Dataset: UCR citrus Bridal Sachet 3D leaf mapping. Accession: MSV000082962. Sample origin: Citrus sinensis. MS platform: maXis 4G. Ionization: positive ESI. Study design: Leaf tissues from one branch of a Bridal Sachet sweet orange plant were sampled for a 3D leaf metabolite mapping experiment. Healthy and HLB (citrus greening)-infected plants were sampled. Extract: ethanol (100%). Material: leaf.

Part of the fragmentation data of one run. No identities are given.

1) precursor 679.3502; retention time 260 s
vs (above 50% of base peak): [679.355]
s (20-50%): [593.367,635.364]
m (5-20%): [159.102,179.173,185.099,274.086,317.134,343.082,362.220,375.165,452.150,459.292,472.131,509.223,530.842,636.336,659.475]

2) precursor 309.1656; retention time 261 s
vs (above 50% of base peak): [309.165]
m (5-20%): [86.980,101.058,109.098,110.977,117.094,138.104,185.034,193.138,219.128,227.060,252.986,254.080,268.143,293.156,307.114,307.261]
w (below 5%): [218.989]

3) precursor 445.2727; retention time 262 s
vs (above 50% of base peak): [445.274]
m (5-20%): [443.261]
w (below 5%): [107.083,117.090,123.121,133.087,177.009,189.109,218.021,288.069,297.148,305.155,323.098,367.154,374.653,412.678,419.195,426.282]

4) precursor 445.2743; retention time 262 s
vs (above 50% of base peak): [445.277]
w (below 5%): [76.071,107.103,118.093,160.075,201.045,205.148,233.175,235.177,237.157,240.135,245.259,266.094,305.131,343.164,380.257,431.172,443.263]

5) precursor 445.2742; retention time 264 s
vs (above 50% of base peak): [445.275]
w (below 5%): [89.054,128.060,193.105,207.138,257.173,269.047,272.138,275.082,295.192,301.042,330.023,346.153,365.162,401.261,405.096,414.274,443.261]

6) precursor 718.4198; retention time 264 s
vs (above 50% of base peak): [435.327,453.339,679.381]
s (20-50%): [133.082,454.340,637.384]
m (5-20%): [89.066,97.099,177.111,195.079,239.150,267.189,283.171,284.187,362.064,455.358,607.569,668.237]

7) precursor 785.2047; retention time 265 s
vs (above 50% of base peak): [411.105]
s (20-50%): [397.083]
m (5-20%): [99.116,210.102,220.172,331.055,347.087,381.055,395.235,396.087,398.086,412.111,423.256,499.169,781.381,782.431,782.755]
w (below 5%): [181.116]

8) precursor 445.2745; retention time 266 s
vs (above 50% of base peak): [445.278]
m (5-20%): [97.029,103.041,115.024,139.107,149.126,165.088,191.105,247.126,325.984,331.660,332.109,344.282,371.110,374.105,383.090,390.168,407.155]

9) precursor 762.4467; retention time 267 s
vs (above 50% of base peak): [723.412,762.442]
s (20-50%): [165.091,497.368,681.398]
m (5-20%): [97.058,97.099,133.085,134.087,177.110,241.225,371.672,415.125,479.354,480.363,522.761,562.141,726.384]

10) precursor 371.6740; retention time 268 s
vs (above 50% of base peak): [343.080,371.675]
m (5-20%): [314.076,315.082,335.656,340.657,344.086,349.661,350.161,357.096,358.102]
w (below 5%): [270.052,286.090,299.050,299.137,328.159,342.072,348.674]

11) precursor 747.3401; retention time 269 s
vs (above 50% of base peak): [373.129,747.341]
s (20-50%): [343.078,493.150,661.267]
m (5-20%): [229.142,255.151,319.098,343.126,344.076,347.092,350.243,374.124,421.122,497.377,619.255,662.281,663.278]

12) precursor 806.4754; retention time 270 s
vs (above 50% of base peak): [806.472]
s (20-50%): [89.061,133.085,523.392,541.403,542.394,767.440]
m (5-20%): [87.010,109.026,177.109,249.080,373.121,391.038,503.685,516.228,545.358,725.424,786.369]

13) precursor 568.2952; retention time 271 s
vs (above 50% of base peak): [99.042,568.298]
m (5-20%): [100.046,109.026,208.047,221.138,231.119,232.131,256.159,347.167,348.171,352.326,395.104,461.422,466.162,501.223,525.060,551.261]

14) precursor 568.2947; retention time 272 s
vs (above 50% of base peak): [99.045,568.292]
s (20-50%): [193.046,347.167]
m (5-20%): [99.018,111.074,133.081,191.062,199.053,207.067,237.057,278.138,281.157,348.164,359.109,392.192,483.219,500.904]

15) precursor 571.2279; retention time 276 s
vs (above 50% of base peak): [571.227]
s (20-50%): [159.115,323.173,569.291]
m (5-20%): [117.069,324.176]
w (below 5%): [105.071,109.025,127.040,147.053,160.119,177.127,178.132,267.137,305.167,389.141,389.164,528.258]

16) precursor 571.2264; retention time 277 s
vs (above 50% of base peak): [569.291,571.228]
s (20-50%): [323.171]
m (5-20%): [109.025,145.046,159.114,177.124,324.167,389.155,526.502]
w (below 5%): [105.019,147.053,178.128,306.164,390.154,527.248,562.744,568.285]

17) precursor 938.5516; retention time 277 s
vs (above 50% of base peak): [95.080,133.085,655.455,673.469,857.501,899.536]
s (20-50%): [83.083,89.059,97.098,177.110,202.104,203.130,279.089,311.159,489.077,512.174,539.182,934.542]

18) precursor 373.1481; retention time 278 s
vs (above 50% of base peak): [292.123,343.085]
s (20-50%): [124.081,149.057,227.073,228.054,229.154,268.898,293.123,314.043,314.079,317.062,325.132,332.107,342.076,345.055,360.084,365.217]

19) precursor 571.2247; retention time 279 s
vs (above 50% of base peak): [569.288,571.226]
s (20-50%): [117.068]
m (5-20%): [98.032,159.135,204.087,252.093,267.323,276.826,281.018,323.174,324.183,345.101,372.153,471.216,471.800,479.258,563.730]

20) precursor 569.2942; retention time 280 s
vs (above 50% of base peak): [569.293]
m (5-20%): [567.274]
w (below 5%): [105.071,130.036,133.088,147.087,193.047,238.080,257.196,259.077,260.982,313.167,317.204,323.174,462.139,471.213,487.035,566.398]

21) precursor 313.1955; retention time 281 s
vs (above 50% of base peak): [313.196]
m (5-20%): [116.985,131.054,149.056,162.077,184.042,187.144,190.127,192.954,221.154,240.954,257.041,273.108,291.688,300.905,311.182]
w (below 5%): [135.114,155.063]

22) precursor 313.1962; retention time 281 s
vs (above 50% of base peak): [313.198]
w (below 5%): [86.973,99.025,124.991,131.056,139.071,143.103,149.038,154.130,165.130,184.102,189.116,210.129,227.090,263.126,265.111,277.122,289.134]

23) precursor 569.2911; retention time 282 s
vs (above 50% of base peak): [569.298]
m (5-20%): [89.058,90.949,133.095,161.130,248.904,255.134,265.108,309.169,372.168,405.146,430.168,479.261,499.285,526.507,529.081,543.092,567.275]

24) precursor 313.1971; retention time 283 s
vs (above 50% of base peak): [313.195]
m (5-20%): [149.061,183.073,183.103,210.141,234.097,254.056,265.077,267.866,282.049,311.142]
w (below 5%): [151.113,311.218]

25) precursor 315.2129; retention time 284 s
vs (above 50% of base peak): [282.049,315.215]
s (20-50%): [254.058,300.058,307.151,313.202]
m (5-20%): [95.089,189.077,223.131,224.134,238.180,252.045,252.141,255.059,275.120,281.044,293.053,299.060]

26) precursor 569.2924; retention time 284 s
vs (above 50% of base peak): [569.290]
m (5-20%): [111.038,145.057,159.113,171.046,177.136,259.055,269.179,305.241,395.071,403.103,407.209,445.261,461.269,515.893,526.520,553.322,567.263]

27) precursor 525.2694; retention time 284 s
vs (above 50% of base peak): [277.212]
s (20-50%): [278.218]
m (5-20%): [87.045,117.021,123.114,128.040,145.044,161.060,162.098,175.136,177.128,190.031,228.058,249.052,299.021,391.226,403.781,415.268]

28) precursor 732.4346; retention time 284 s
vs (above 50% of base peak): [467.354,729.331]
s (20-50%): [449.347,468.362,693.393,732.438]
m (5-20%): [89.057,95.046,138.098,151.041,231.050,269.184,341.125,371.183,471.325,543.670,651.368,651.398]

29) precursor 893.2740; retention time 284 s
vs (above 50% of base peak): [346.064,443.135]
s (20-50%): [345.057]
m (5-20%): [103.037,127.037,145.046,177.112,240.128,271.129,289.078,289.100,317.062,348.074,431.197,444.132,673.741,699.794,799.698]

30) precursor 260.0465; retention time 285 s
vs (above 50% of base peak): [224.064,225.042,226.042,227.040,260.047]
s (20-50%): [186.028,195.032,209.029,223.059]
m (5-20%): [151.021,167.031,187.022,197.015,206.976,210.006,224.983,226.967,243.005]

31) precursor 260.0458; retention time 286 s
vs (above 50% of base peak): [224.063,225.041,226.043,260.044]
s (20-50%): [186.028,195.029,223.061,227.037]
m (5-20%): [130.986,158.024,167.025,207.034,209.014,210.007,224.992,228.017,228.048,243.003]

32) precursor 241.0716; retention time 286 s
vs (above 50% of base peak): [223.062,225.041]
s (20-50%): [224.064,226.044]
m (5-20%): [179.957,190.996,192.996,207.035,208.036,209.008,227.035,229.050]
w (below 5%): [99.043,169.028,210.010,218.045,221.066,228.015]

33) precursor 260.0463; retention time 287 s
vs (above 50% of base peak): [223.059,224.062,225.041]
s (20-50%): [186.030,208.031,226.047,227.030,227.055]
m (5-20%): [159.118,169.038,195.028,197.019,207.018,209.010,211.008,229.018,229.091,241.019]

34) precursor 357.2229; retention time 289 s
vs (above 50% of base peak): [329.062,344.088,357.227]
s (20-50%): [311.053]
m (5-20%): [163.074,215.015,253.139,255.171,286.035,287.071,298.085,301.074,302.928,312.031,330.063,337.234,341.169,344.045]

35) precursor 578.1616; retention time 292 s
vs (above 50% of base peak): [578.160]
s (20-50%): [371.055,386.080]
m (5-20%): [229.139,269.166,299.047,343.083,349.235,357.058,362.048,372.066,377.069,379.072,387.084,394.099,396.084,401.107,576.419]

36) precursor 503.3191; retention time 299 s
vs (above 50% of base peak): [503.318]
m (5-20%): [501.303]
w (below 5%): [109.098,117.098,133.084,221.105,229.085,243.073,286.924,319.189,322.108,333.111,348.145,371.076,391.093,399.143,493.746,500.492]

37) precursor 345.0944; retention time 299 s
vs (above 50% of base peak): [330.074,345.092]
s (20-50%): [312.059,313.065,343.116]
m (5-20%): [200.044,205.124,216.948,256.069,257.035,258.081,259.062,269.050,284.064,285.062,301.054,328.083,343.208]

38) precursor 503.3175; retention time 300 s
vs (above 50% of base peak): [503.318]
w (below 5%): [127.039,177.108,210.142,212.153,218.061,253.085,293.932,311.008,330.076,336.104,394.720,409.159,414.026,455.076,465.048,485.218,500.212]

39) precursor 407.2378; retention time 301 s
vs (above 50% of base peak): [405.226]
s (20-50%): [188.154,317.049]
m (5-20%): [163.117,213.003,219.159,268.869,274.104,306.085,308.151,313.124,318.033,335.174,357.154,375.069,379.814,403.451,405.128]

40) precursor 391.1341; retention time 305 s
vs (above 50% of base peak): [253.067]
m (5-20%): [151.075,168.085,213.050,223.022,254.077,359.068,389.121,389.244]
w (below 5%): [87.044,139.076,143.076,152.077,209.046,303.095,313.109,373.112,389.207]

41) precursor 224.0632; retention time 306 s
vs (above 50% of base peak): [149.022]
m (5-20%): [118.998,150.025,177.058,178.055,190.998,195.094,196.981,198.954,207.143,208.966,209.009,209.026,209.983,210.007,211.008,214.991,224.066]

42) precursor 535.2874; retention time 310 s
vs (above 50% of base peak): [535.282]
s (20-50%): [251.108]
m (5-20%): [173.017,194.125,227.085,252.996,299.068,299.969,307.149,308.911,345.206,348.952,365.093,369.663,483.210,505.031,515.333,527.511]

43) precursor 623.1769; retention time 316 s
vs (above 50% of base peak): [401.070,623.177]
s (20-50%): [409.082]
m (5-20%): [320.033,330.044,339.065,386.043,387.065,389.049,402.071,410.071,416.094,425.123,431.118,615.669]
w (below 5%): [407.078,594.140,608.647]

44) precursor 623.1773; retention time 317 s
vs (above 50% of base peak): [623.177]
s (20-50%): [401.070]
m (5-20%): [164.107,217.103,269.985,343.059,370.047,392.283,392.673,409.087,411.216,414.981,415.108,416.094,425.124,431.119,579.097,593.122]

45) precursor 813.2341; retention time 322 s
vs (above 50% of base peak): [425.122]
s (20-50%): [395.077,426.121]
m (5-20%): [127.038,181.011,229.143,358.096,365.095,396.060,407.233,410.103,411.094,427.077,581.826,595.246,811.386,811.428]
w (below 5%): [447.043]

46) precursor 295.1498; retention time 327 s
vs (above 50% of base peak): [295.148]
m (5-20%): [107.084,114.058,121.105,145.121,159.099,159.136,171.023,190.077,198.982,203.061,217.048,249.129,249.158,259.202,275.194,276.194,279.227]

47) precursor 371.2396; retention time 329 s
vs (above 50% of base peak): [371.237]
m (5-20%): [278.143,329.104,345.068,369.219]
w (below 5%): [247.083,259.236,272.048,274.885,336.913,345.127,355.089,355.271]

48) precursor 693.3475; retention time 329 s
vs (above 50% of base peak): [693.345]
m (5-20%): [143.082,247.132,257.134,267.150,281.022,372.110,444.216,455.147,465.222,469.199,690.497]
w (below 5%): [241.144,362.715,373.141,544.157,651.044,691.448]

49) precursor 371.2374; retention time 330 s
vs (above 50% of base peak): [371.236]
m (5-20%): [117.082,177.010,177.049,203.059,215.064,274.903,314.068,343.074,344.065,350.086,356.677,369.194]
w (below 5%): [274.062,287.021]

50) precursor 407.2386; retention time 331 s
vs (above 50% of base peak): [407.237]
m (5-20%): [89.055,243.073,304.104,332.043,346.111,349.161,373.200,376.098,382.130,389.696,405.137,405.267]
w (below 5%): [133.084,231.148,270.955,345.103,405.220]

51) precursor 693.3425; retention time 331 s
vs (above 50% of base peak): [693.340]
m (5-20%): [81.046,99.045,165.046,177.106,198.075,212.138,269.168,420.185,443.203,455.129,456.130,456.282,467.243,469.198,565.192,577.162,660.237]

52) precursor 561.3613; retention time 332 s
vs (above 50% of base peak): [561.359]
m (5-20%): [351.250,351.273,558.411]
w (below 5%): [211.144,243.068,296.198,299.171,321.205,322.045,350.077,379.068,398.088,431.225,488.037,559.012,559.357,559.396]

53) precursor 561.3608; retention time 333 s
vs (above 50% of base peak): [561.361]
m (5-20%): [176.133,245.116,344.090,445.173,517.203,541.376,558.413,559.342]
w (below 5%): [119.080,285.119,313.222,315.186,324.990,351.240,398.820,426.325,559.110]

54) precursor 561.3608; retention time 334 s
vs (above 50% of base peak): [561.358]
m (5-20%): [105.072,115.074,185.038,225.161,245.029,278.023,295.234,325.792,333.168,341.086,404.195,455.153,465.182,515.216,542.392,542.423,559.349]

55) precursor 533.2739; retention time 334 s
vs (above 50% of base peak): [533.272]
m (5-20%): [121.060,146.109,210.122,283.215,287.184,305.136,319.226,322.329,349.236,375.089,403.223,405.712,407.150,459.189,503.183,512.621,526.100]

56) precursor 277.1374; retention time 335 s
vs (above 50% of base peak): [277.140]
m (5-20%): [133.157,138.061,204.935,259.113,259.163,259.205,275.274]
w (below 5%): [235.038,253.005,259.927,275.169]

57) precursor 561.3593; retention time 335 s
vs (above 50% of base peak): [561.360]
m (5-20%): [89.059,117.087,121.096,211.130,257.002,278.138,336.049,344.887,479.221,480.236,481.165,492.763,517.182,519.193,544.301,559.366,559.440]

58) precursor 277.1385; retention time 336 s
vs (above 50% of base peak): [277.136]
m (5-20%): [179.084,181.050,220.021,249.945,261.072,268.103,275.077,275.201]

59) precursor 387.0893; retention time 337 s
vs (above 50% of base peak): [227.053,313.066,331.081,343.079,359.112,372.068,387.090]
s (20-50%): [107.084,181.078,194.019,246.977,264.208,274.123,297.081,301.061,316.061,359.072,385.258]

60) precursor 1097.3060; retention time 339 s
vs (above 50% of base peak): [381.094]
s (20-50%): [382.097]
m (5-20%): [359.114,379.241,739.194]
w (below 5%): [366.066,380.252,383.097,740.199]

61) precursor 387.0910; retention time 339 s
vs (above 50% of base peak): [231.043,269.045,343.079,356.088]
s (20-50%): [133.027,227.049,237.076,285.040,285.067,299.111,300.076,313.067,327.078,328.091,331.079,359.071,359.111,372.083]

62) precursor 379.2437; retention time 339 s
vs (above 50% of base peak): [379.246]
m (5-20%): [377.114]
w (below 5%): [120.086,197.028,207.066,217.073,241.124,264.140,314.051,323.144,324.996,333.108,344.070,357.107,359.105,362.084,376.106,376.156]

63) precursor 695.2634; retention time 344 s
vs (above 50% of base peak): [323.139,395.108]
s (20-50%): [325.197]
m (5-20%): [111.041,193.126,197.130,227.191,228.183,268.092,297.168,324.140,325.154,326.205,423.227,425.993,528.757,583.266,692.942]

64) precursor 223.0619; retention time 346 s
vs (above 50% of base peak): [223.065]
s (20-50%): [86.059,181.898,196.055]
m (5-20%): [110.987,111.038,134.009,147.997,177.022,177.092,180.944,182.978,209.009,217.082]

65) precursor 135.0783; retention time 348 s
vs (above 50% of base peak): [135.079]
m (5-20%): [93.045,95.043,107.086]

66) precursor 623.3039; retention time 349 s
vs (above 50% of base peak): [323.144]
s (20-50%): [621.419]
m (5-20%): [324.148]
w (below 5%): [325.151,620.421]

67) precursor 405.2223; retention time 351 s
vs (above 50% of base peak): [405.224]
s (20-50%): [403.136]
m (5-20%): [135.083,147.078,163.079,171.119,244.087,250.190,258.048,272.133,300.139,309.180,317.207,323.184,329.053,368.199,371.995,373.092]

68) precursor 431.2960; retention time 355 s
vs (above 50% of base peak): [431.295]
m (5-20%): [323.139,395.114,429.275]
w (below 5%): [76.020,270.974,272.100,281.104,293.046,294.966,301.127,313.208,316.079,330.924,392.103,408.128,409.081,429.236]

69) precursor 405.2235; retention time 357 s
vs (above 50% of base peak): [405.222]
m (5-20%): [117.091,317.020,332.051,347.068,357.064,375.067,376.077,403.132]
w (below 5%): [181.965,183.015,255.991,334.087,355.171,358.076,371.086,372.079,373.095]

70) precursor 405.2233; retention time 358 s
vs (above 50% of base peak): [405.224]
s (20-50%): [375.067]
m (5-20%): [332.052,347.076,348.078,357.059,358.060,390.089]
w (below 5%): [117.090,178.060,240.960,286.010,317.024,372.091,373.080,376.077,377.074,391.095]

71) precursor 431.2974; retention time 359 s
vs (above 50% of base peak): [431.296]
m (5-20%): [133.086,147.949,186.926,286.109,323.140,415.264,429.280,429.757]
w (below 5%): [176.076,185.040,219.992,233.084,299.111,329.178,395.200,405.113,428.275]

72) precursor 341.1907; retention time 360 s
vs (above 50% of base peak): [223.129]
m (5-20%): [103.057,145.098,155.038,163.119,195.144,224.138,228.737,264.170,266.939,277.230,303.233,323.023,323.169,339.167]
w (below 5%): [225.791]

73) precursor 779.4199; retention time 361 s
vs (above 50% of base peak): [779.416]
m (5-20%): [167.106,195.092,268.170,355.199,411.106,469.202,505.190,524.032,551.287,560.367,617.363,626.191,628.252,657.796,684.876,760.471,777.394]

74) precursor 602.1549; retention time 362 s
vs (above 50% of base peak): [389.122]
s (20-50%): [359.073,390.126,481.097]
m (5-20%): [185.125,215.023,230.077,353.291,360.084,382.053,387.039,398.015,402.026,415.104,451.069,463.092,463.117,465.038]
